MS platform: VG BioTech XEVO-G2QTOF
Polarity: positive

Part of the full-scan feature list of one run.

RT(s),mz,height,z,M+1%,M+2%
128,172.095,1.4e2,-,-,-
128,271.075,7.5e2,-,-,-
128,138.091,6.9e2,-,-,-
128,192.106,3.8e2,-,-,-
128,337.101,2.3e2,-,-,-
128,325.136,1.5e2,-,-,-
129,144.103,6.6e2,-,-,-
129,173.078,2.8e2,-,-,-
129,127.572,2.6e2,-,-,-
129,131.071,2.2e2,-,-,-
129,193.096,1.8e2,-,-,-
129,140.074,1.7e2,-,-,-
131,121.084,3.9e2,-,-,-
131,371.097,3.5e2,-,-,-
131,156.066,2.2e2,-,-,-
132,259.128,5.0e2,-,-,-
132,262.075,2.4e2,-,-,-
132,331.084,2.4e2,-,-,-
132,179.069,2.1e2,-,-,-
132,660.160,1.9e2,-,-,-
132,361.149,1.6e2,-,-,-
132,467.041,1.4e2,-,-,-
132,113.963,1.2e2,-,-,-
132,143.072,1.1e2,-,-,-
132,147.066,2.9e2,-,-,-
132,443.159,2.8e2,-,-,-
132,157.049,2.5e2,-,-,-
132,202.949,2.5e2,-,-,-
132,327.106,2.0e2,-,-,-
133,387.143,6.1e2,-,-,-
133,198.074,3.4e2,-,-,-
133,388.127,2.3e2,-,-,-
133,346.148,1.8e2,-,-,-
133,400.153,1.7e2,-,-,-
133,154.084,1.5e2,-,-,-
134,190.142,6.3e2,-,-,-
134,206.049,5.6e2,-,-,-
134,387.131,3.3e2,-,-,-
134,373.196,3.2e2,-,-,-
134,122.096,2.5e2,-,-,-
